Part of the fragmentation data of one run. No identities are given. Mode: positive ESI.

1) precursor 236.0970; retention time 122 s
Mz: [86.0608,91.0565,104.0609,122.0956,132.0791,133.0960,133.9961,134.0993,137.0784,145.0803,147.1077,176.1043,177.0597,178.0871]
rel_int: [16.2,17.5,12.7,17.5,31.4,14.9,13.5,45.8,23.2,12.4,18.7,14.5,22.9,100.0]

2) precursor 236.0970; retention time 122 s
Mz: [72.0490,81.0668,106.0676,107.0796,119.0382,120.0202,120.0800,121.0507,136.0849,137.0758,176.1061,178.0879,190.1312,218.1168]
rel_int: [10.0,9.8,13.5,10.6,9.6,8.0,8.0,9.0,12.4,14.1,10.2,100.0,11.6,10.6]

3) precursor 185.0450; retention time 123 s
Mz: [84.9629,94.0644,97.0743,107.0760,111.9994,128.0493,130.0660,130.0726,144.0639,145.0053,157.0768,158.0597,167.0613,168.0632]
rel_int: [41.5,11.2,11.0,11.2,17.1,12.8,100.0,20.0,12.3,11.8,17.9,22.5,19.5,10.7]

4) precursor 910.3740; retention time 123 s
Mz: [190.1058,208.1329,229.0585,232.1136,250.1315,364.1850,497.2090,505.1840,641.1060,680.2990,757.2844,892.3627,893.3655,910.3748]
rel_int: [4.1,6.4,4.0,9.6,6.0,4.3,4.3,5.9,5.6,4.0,4.7,42.7,6.5,100.0]

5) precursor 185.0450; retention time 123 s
Mz: [65.0449,79.0564,83.0855,84.9621,86.0644,91.0554,93.0705,96.0932,130.0618,130.0682,158.0581,158.0655,169.0654,170.0696]
rel_int: [23.8,27.9,36.9,66.5,27.1,52.5,40.2,32.8,100.0,95.6,34.5,33.6,32.0,27.1]

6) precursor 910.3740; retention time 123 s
Mz: [186.1144,196.1015,214.1073,244.1550,496.2083,514.2233,539.3798,631.2420,866.0712,892.3287,892.3632,892.4003,893.3527,910.3766]
rel_int: [5.2,7.6,3.9,6.9,5.0,6.2,4.1,4.1,6.6,3.9,8.0,4.5,11.6,100.0]

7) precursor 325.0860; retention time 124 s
Mz: [116.0829,118.0491,121.0341,149.0190,160.0476,160.0711,169.1039,172.0398,174.0547,177.0986,186.0537,204.9858,232.0632,233.0676]
rel_int: [12.4,20.7,14.3,47.8,12.4,30.4,13.0,13.4,17.6,21.7,75.9,13.0,100.0,13.2]

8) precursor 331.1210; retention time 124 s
Mz: [72.0866,114.0974,116.0887,152.1140,157.1407,176.1166,180.0647,180.1000,192.1143,198.1130,236.0044,242.1236,257.1240,313.1333]
rel_int: [13.1,12.9,8.7,10.2,8.9,10.5,8.7,12.5,14.5,100.0,7.3,8.9,8.2,8.2]

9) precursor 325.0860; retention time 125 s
Mz: [72.0437,76.0504,102.0592,118.0490,149.0255,149.0349,172.0374,174.0502,186.0592,232.0604,232.0702,233.0696,250.0794,307.1325]
rel_int: [19.9,19.3,17.4,27.0,47.8,36.6,38.3,22.5,76.2,100.0,23.9,15.1,18.0,19.3]

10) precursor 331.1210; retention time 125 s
Mz: [118.0573,123.0793,126.9447,127.0907,157.0598,180.1017,181.1053,181.1163,188.0919,198.1097,198.1196,235.1598,242.1440,313.1758]
rel_int: [9.3,9.5,8.4,9.7,9.5,24.7,9.0,9.5,8.4,100.0,49.9,9.5,20.3,11.5]

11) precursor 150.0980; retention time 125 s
Mz: [65.0419,78.0482,91.0492,91.0571,107.0776,108.0669,108.0766,109.0654,117.0529,120.0879,121.0907,134.0969,135.1055,150.0964]
rel_int: [9.2,8.3,60.5,100.0,9.4,6.7,16.6,6.7,8.0,8.0,6.7,6.7,16.1,12.1]

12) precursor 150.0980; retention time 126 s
Mz: [65.0412,68.9407,79.0568,91.0546,92.0556,106.0599,107.0667,107.0730,121.0796,122.0566]
rel_int: [5.8,5.1,4.9,100.0,15.2,5.5,10.1,9.0,7.8,6.4]

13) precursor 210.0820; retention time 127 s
Mz: [106.0689,108.0870,121.0901,122.0924,131.0744,136.0758,146.1004,148.1167,164.1079,165.1077,174.1015]
rel_int: [6.2,5.6,100.0,10.6,10.6,4.9,5.0,6.9,64.7,6.3,5.2]

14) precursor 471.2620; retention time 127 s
Mz: [158.0704,177.0949,178.1244,196.1307,196.1380,212.0951,214.1485,240.1474,257.1541,258.1545,312.1653,316.1226,330.1739,435.1035]
rel_int: [11.3,13.4,72.9,28.8,17.8,13.4,21.9,41.2,13.1,65.1,11.9,11.9,100.0,13.4]

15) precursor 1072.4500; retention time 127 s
Mz: [208.1404,233.1515,244.1528,247.0862,325.1081,399.1024,424.1946,754.3000,775.0051,827.3215,1037.4066,1054.4556,1055.4324,1072.4441]
rel_int: [2.4,3.0,2.9,2.4,5.3,3.5,3.4,4.6,2.7,3.9,4.8,3.3,3.3,100.0]

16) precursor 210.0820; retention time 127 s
Mz: [103.0589,121.0860,121.0941,122.0960,131.0720,137.0840,146.0910,146.1017,148.1094,151.0182,151.0472,153.1153,164.1065,174.0906]
rel_int: [5.6,76.6,73.7,13.6,20.1,7.9,8.6,24.2,6.7,5.4,7.8,7.9,100.0,11.0]

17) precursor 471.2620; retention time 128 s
Mz: [136.0592,178.1249,179.1228,196.1301,196.1383,210.1311,214.1486,229.1371,240.1398,241.1141,258.1534,330.1711,381.2665,393.2060]
rel_int: [12.1,100.0,9.7,16.4,25.2,10.0,9.5,9.5,37.7,15.0,26.0,25.0,18.2,8.9]

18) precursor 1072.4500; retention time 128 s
Mz: [100.1124,302.0797,330.1579,341.4151,532.1716,680.2209,687.9784,730.3259,796.3844,970.3686,999.1222,1054.4452,1055.4082]
rel_int: [64.3,100.0,42.9,47.6,47.6,42.9,45.2,73.8,47.6,57.1,45.2,97.6,50.0]

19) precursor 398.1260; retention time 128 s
Mz: [99.0104,146.0457,164.0868,168.0639,169.0993,235.1421,248.1041,259.1111,261.0961,281.1499,282.1035,282.1629,295.1023,355.1458]
rel_int: [17.0,10.7,11.1,9.4,12.4,11.0,11.9,9.7,10.4,100.0,12.6,12.8,9.9,19.9]

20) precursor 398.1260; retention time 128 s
Mz: [70.0630,71.0525,127.0591,135.0752,145.0646,153.1397,235.1440,248.0992,248.1192,281.1504,282.1342,358.1320,362.1782,381.1061]
rel_int: [5.1,9.3,13.8,5.3,7.6,5.1,5.6,7.3,7.3,100.0,6.1,5.1,7.3,8.0]

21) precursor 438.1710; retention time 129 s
Mz: [112.0581,145.0549,158.0381,158.0477,178.1224,179.1048,244.1578,258.1302,258.1396,259.1372,276.1472,420.1829,420.2036,421.1992]
rel_int: [14.8,23.7,15.0,33.5,15.8,18.7,38.2,64.3,100.0,38.5,83.4,55.1,13.2,18.7]

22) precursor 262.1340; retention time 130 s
Mz: [96.0441,97.0292,112.1128,115.0384,144.0648,162.0775,178.1240,226.1443,244.1545,245.1566]
rel_int: [31.5,9.6,32.7,4.6,15.7,7.3,5.8,17.1,100.0,6.9]

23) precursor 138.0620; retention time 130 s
Mz: [55.9346,78.0394,80.0515,81.0650,91.0535,93.0719,94.0644,94.0719,95.0720,108.0826,110.0979,120.0788,122.0606,123.0680]
rel_int: [22.8,17.9,19.7,25.2,19.0,19.5,90.2,63.2,100.0,26.7,33.3,24.6,48.0,75.4]

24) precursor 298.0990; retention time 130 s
Mz: [87.0349,88.0466,112.1103,120.0776,120.0850,131.0593,132.0793,144.0717,144.0812,162.0901,198.0882,216.0960,234.1141,280.1162]
rel_int: [25.6,23.9,23.1,41.7,67.7,58.0,48.3,23.9,100.0,29.2,36.1,33.1,65.9,29.8]

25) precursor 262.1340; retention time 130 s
Mz: [83.0858,96.0448,97.0296,112.1121,115.0408,144.0653,162.0768,178.1209,226.1431,244.1543,245.1578]
rel_int: [4.2,35.0,10.0,46.9,6.1,18.0,6.1,4.7,13.6,100.0,11.1]

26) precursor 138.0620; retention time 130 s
Mz: [77.0412,84.0488,91.0562,92.0502,93.0617,94.0656,95.0696,95.0769,108.0834,109.0877,110.0978,122.0608,123.0705,136.0753]
rel_int: [22.2,12.3,11.7,14.5,13.2,100.0,27.9,48.2,52.0,16.5,17.8,55.3,53.8,26.9]

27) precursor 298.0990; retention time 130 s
Mz: [87.0364,120.0799,120.0887,130.0652,131.0563,132.0822,132.0894,134.0962,144.0808,156.0740,156.0843,234.1133,234.1250,235.1213]
rel_int: [12.6,62.1,20.5,44.7,26.7,40.4,15.3,13.9,21.5,14.1,16.6,100.0,21.3,11.2]

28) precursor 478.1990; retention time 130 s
Mz: [132.0646,172.0754,186.1348,189.9807,214.1398,214.1492,233.1547,259.1497,346.1895,346.2043,362.1339,372.1668,391.1027,461.2410]
rel_int: [13.9,9.4,12.8,12.3,65.2,100.0,15.5,17.8,13.9,17.8,10.5,16.0,10.7,10.7]

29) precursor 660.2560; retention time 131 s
Mz: [115.0451,132.0987,181.0589,226.1541,246.1315,264.1466,281.1517,396.1883,430.1643,510.2364,624.2840,642.2670,642.2943,643.2722]
rel_int: [13.9,9.6,9.3,12.1,100.0,8.9,10.9,15.8,12.1,14.2,13.7,15.6,10.8,13.9]

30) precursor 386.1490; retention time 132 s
Mz: [126.0549,144.0632,184.0735,214.1008,221.1349,222.0448,245.0593,245.0725,256.1039,282.1425,287.1294,295.1230,350.1868,368.1930]
rel_int: [11.2,10.7,20.3,8.7,8.2,9.4,100.0,42.6,11.0,8.6,8.2,9.0,8.6,13.3]

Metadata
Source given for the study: cover crops
Preparation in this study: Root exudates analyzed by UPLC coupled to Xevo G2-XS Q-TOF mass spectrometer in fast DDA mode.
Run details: material: root exudate
Data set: CoverCrop RootExudates LCMS/MS DDA
Tags: cover crops
